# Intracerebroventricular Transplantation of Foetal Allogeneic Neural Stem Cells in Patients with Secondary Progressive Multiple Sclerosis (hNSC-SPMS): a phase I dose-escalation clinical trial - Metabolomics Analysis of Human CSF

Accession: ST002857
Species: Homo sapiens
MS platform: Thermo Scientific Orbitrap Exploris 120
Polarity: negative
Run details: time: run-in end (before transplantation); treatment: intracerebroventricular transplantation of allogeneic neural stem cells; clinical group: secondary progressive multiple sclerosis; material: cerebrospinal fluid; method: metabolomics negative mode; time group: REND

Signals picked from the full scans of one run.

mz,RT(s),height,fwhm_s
180.034,225,1.1e5,2
585.529,225,1.0e5,2
551.363,225,1.0e5,2
617.231,225,9.8e4,2
581.158,225,9.4e4,2
131.071,225,9.3e4,2
721.146,225,8.9e4,1
727.107,225,7.7e4,2
684.173,225,7.5e4,4
561.438,225,7.3e4,2
129.019,225,6.4e4,2
128.035,225,1.2e6,1
417.341,225,6.8e5,3
118.933,225,5.9e5,10
473.385,225,5.7e5,3
126.965,225,5.5e5,2
329.288,225,4.0e5,2
281.249,225,2.7e5,3
174.887,225,2.6e5,4
159.066,225,2.2e5,3
149.061,225,2.2e5,4
721.093,225,1.8e5,1
82.954,225,1.6e5,12
306.197,225,1.6e5,2
403.325,225,1.3e5,3
215.092,225,1.2e5,2
311.099,225,1.2e5,2
202.047,225,1.2e5,1
803.160,225,1.1e5,4
351.221,225,1.1e5,1
74.991,225,1.1e5,2
729.178,225,1.0e5,2
173.046,225,9.6e4,2
179.056,225,9.3e4,5
185.082,225,9.3e4,2
259.119,225,8.4e4,2
569.329,225,8.1e4,2
579.357,225,7.8e4,3
276.054,225,7.5e4,4
245.103,225,7.4e4,2
201.077,225,7.4e4,2
461.349,225,6.7e4,2
167.038,226,1.0e6,1
519.391,226,7.3e5,3
101.024,226,5.0e5,4
669.175,226,4.2e5,2
103.004,226,3.6e5,2
685.116,226,3.5e5,2
94.981,226,3.0e5,2
232.925,226,2.9e5,2
403.306,226,2.7e5,5
129.056,226,2.7e5,5
170.007,226,2.4e5,2
117.019,226,2.3e5,2
216.063,226,2.1e5,1
607.203,226,2.1e5,1
185.043,226,1.8e5,2
116.035,226,1.7e5,2
117.056,226,1.4e5,3
257.176,226,1.3e5,2
337.236,226,1.3e5,2
231.087,226,1.2e5,3
536.381,226,1.2e5,5
75.009,226,1.2e5,5
509.118,226,1.1e5,4
279.233,226,1.1e5,2
136.991,226,1.0e5,3
300.098,226,9.2e4,3
524.134,226,9.0e4,5
156.001,226,8.9e4,2
367.243,226,8.2e4,3
376.279,226,6.7e4,4
143.035,226,6.3e4,2
103.040,226,1.2e6,2
521.137,226,1.1e6,23
593.122,226,5.7e5,11
846.623,226,3.5e5,2
172.958,226,3.3e5,2
92.928,226,2.9e5,3
179.035,226,2.9e5,2
136.863,226,2.4e5,3
94.925,226,2.1e5,3
201.906,226,1.5e5,2
341.109,226,1.4e5,1
131.035,226,1.2e5,4
818.592,226,1.2e5,2
176.884,226,1.2e5,3
314.928,226,1.1e5,2
832.607,226,9.8e4,2
687.579,226,9.6e4,2
72.993,226,8.2e4,2
743.194,226,7.9e4,4
90.028,226,7.4e4,1
130.957,226,7.2e4,2
705.097,226,6.4e4,2
95.025,226,6.3e4,2
445.085,226,5.1e5,8
351.203,226,4.5e5,3
147.947,226,3.4e5,10
160.936,226,3.1e5,2
655.159,226,2.7e5,4
670.121,226,1.4e5,5
103.957,226,9.6e4,4
822.579,226,7.3e4,1
223.798,226,4.1e5,2
221.801,226,3.5e5,2
214.833,226,3.0e5,2
167.837,226,2.7e5,1
212.835,226,2.5e5,5
225.796,226,2.5e5,2
169.834,226,2.1e5,1
869.676,226,1.8e5,2
871.691,226,1.3e5,2
171.832,226,1.0e5,2
216.831,226,9.6e4,2
653.144,226,7.5e4,5
187.098,227,2.5e5,3
173.082,227,2.2e5,2
272.883,227,1.6e5,1
170.833,227,1.4e5,2
145.051,227,1.3e5,4
149.945,227,1.2e5,9
245.845,227,1.1e5,2
168.836,227,1.0e5,2
210.932,227,8.3e4,2
180.957,227,6.9e4,2
208.935,227,1.7e5,2
247.843,227,1.0e5,2
201.026,228,1.4e6,1
234.976,228,6.3e5,2
217.003,228,4.7e5,1
235.974,228,4.1e5,2
146.966,228,3.6e5,1
223.021,228,3.1e5,2
187.010,228,2.4e5,1
202.026,228,1.8e5,1
119.947,228,1.8e5,3
174.002,228,1.7e5,1
508.122,228,1.6e5,8
305.023,228,1.5e5,1
143.071,228,1.4e5,4
297.244,228,1.2e5,3
100.934,228,1.2e5,5
291.007,228,1.1e5,1
283.029,228,1.1e5,1
171.028,228,9.9e4,1
202.987,228,9.5e4,2
209.004,228,9.1e4,2
142.975,228,7.2e4,2
373.011,228,7.2e4,1
156.991,228,3.7e5,2
523.134,228,2.2e5,23
157.087,228,2.2e5,8
269.212,228,1.9e5,5
196.901,228,5.7e5,2
171.103,228,3.0e5,5
185.118,228,1.2e5,5
343.212,228,8.5e4,1
277.874,228,6.0e5,1
118.924,228,4.7e5,1
176.949,228,2.7e5,2
242.176,228,1.4e5,1
122.072,228,1.2e5,3
174.954,228,8.9e4,2
279.870,228,7.1e4,1
100.968,228,6.6e4,1
98.972,229,9.4e5,2
278.870,229,3.3e5,1
180.941,229,3.1e5,1
96.976,229,2.0e5,2
156.997,229,1.6e5,2
122.970,229,1.6e5,1
356.848,229,1.5e5,2
213.150,229,1.4e5,2
311.169,229,1.3e5,1
137.892,229,1.2e5,4
158.993,229,1.2e5,2
436.821,229,1.1e5,1
240.908,229,9.7e4,2
238.892,229,9.3e4,2
199.134,229,8.5e4,2
161.914,229,6.9e4,1
416.814,229,6.8e4,1
129.092,229,6.2e4,6
96.960,229,1.2e6,2
136.892,229,1.0e6,3
178.945,229,4.7e5,2
135.895,229,3.6e5,3
236.916,229,3.2e5,2
238.912,229,2.7e5,2
132.900,229,1.7e5,3
290.903,229,1.4e5,2
202.929,229,1.2e5,1
292.900,229,1.2e5,2
143.108,229,1.1e5,3
316.890,229,9.9e4,3
372.862,229,8.7e4,1
216.909,229,8.5e4,1
260.873,229,8.3e4,2
320.880,229,6.8e4,1
318.885,229,6.4e4,2
99.972,229,6.4e4,1
352.856,229,3.0e5,2
340.796,229,9.5e4,3
165.019,229,8.2e4,4
325.184,229,7.7e4,2
258.918,229,7.5e4,2
257.176,229,5.1e5,1
157.123,229,3.7e5,4
88.988,229,3.3e5,4
171.139,230,4.1e5,2
191.020,230,2.0e5,5
238.870,230,1.6e5,6
234.872,230,1.5e5,4
162.893,230,1.5e5,36
237.871,230,1.5e5,10
339.003,230,8.9e4,12
255.197,230,6.6e4,2
130.931,230,4.2e5,6
172.958,230,2.5e5,4
94.981,230,2.2e5,2
205.867,230,1.1e5,4
271.228,230,1.0e5,4
154.947,230,8.3e4,10
242.873,230,7.7e4,11
203.869,230,1.1e5,4
236.879,230,7.2e4,5
185.155,231,1.3e5,3
236.870,231,8.7e4,4
240.871,231,2.0e5,11
176.895,231,8.2e4,10
114.936,231,6.0e5,9
132.929,231,1.9e5,6
239.871,231,9.5e4,5
195.906,232,7.4e5,13
116.934,232,2.8e5,9
192.911,232,2.4e5,12
94.981,232,3.6e5,2
199.170,232,2.1e5,2
118.927,232,2.1e5,24
93.021,232,1.2e5,5
328.984,232,7.4e4,8
272.883,233,5.9e5,11
383.190,233,3.3e5,3
213.186,233,1.1e5,5
329.270,233,9.9e4,3
350.860,233,6.6e4,10
286.974,233,8.2e4,9
99.006,233,2.6e5,7
225.186,233,1.2e5,2
379.252,233,9.7e4,2
88.988,234,2.3e5,8
365.267,234,6.4e4,3
273.883,234,1.4e5,10
314.082,234,1.4e5,9
222.937,234,6.4e4,12
96.970,235,2.8e5,5
196.904,235,7.5e4,10
93.021,236,1.2e5,4
78.959,236,8.4e4,18
227.202,236,2.7e5,14
166.040,236,2.5e5,26
161.100,238,1.2e5,15
149.010,239,1.9e5,30
96.970,239,3.3e5,24
191.020,240,2.8e5,15
196.895,240,6.7e4,11
216.854,241,3.1e5,11
294.831,241,1.1e5,8
217.854,241,8.4e4,11
256.846,241,1.5e5,15
93.021,242,1.2e5,11
220.914,242,1.1e5,43
178.903,245,6.5e4,32
314.082,246,7.5e4,3
328.984,250,8.4e4,4
314.082,250,6.6e4,9
204.971,250,2.7e5,11
286.974,250,1.5e5,8
162.960,250,9.4e4,12
246.981,251,2.1e5,11
181.009,251,1.9e5,7
310.935,251,1.1e5,5
352.945,251,1.0e5,8
176.984,251,7.9e4,23
368.977,251,7.3e4,5
228.932,251,6.2e4,7
142.020,251,1.6e5,6
270.942,251,1.2e5,10
392.938,251,8.0e4,7
376.907,251,6.3e4,4
156.991,252,1.1e5,10
93.021,256,1.2e5,9
389.309,256,1.1e5,7
106.041,258,1.5e5,24
93.021,261,1.2e5,4
98.025,261,1.4e5,15
109.041,261,1.0e5,16
389.309,264,9.0e4,2
98.025,267,1.5e5,4
109.041,269,8.4e4,2
389.309,269,8.7e4,11
93.021,273,1.2e5,11
98.025,273,1.6e5,7
114.934,274,1.6e5,4
96.970,276,1.4e5,2
162.893,276,1.3e5,14
98.025,276,1.8e5,2
96.970,277,1.5e5,4
167.038,277,9.0e4,15
114.934,281,1.5e5,6
162.893,281,1.3e5,5
93.021,282,1.3e5,3
162.893,284,1.3e5,10
114.934,285,1.5e5,6
96.970,285,1.4e5,11
389.309,286,6.9e4,4
93.021,288,1.1e5,1
93.021,289,1.1e5,4
167.038,295,6.8e4,7
93.021,298,1.1e5,1
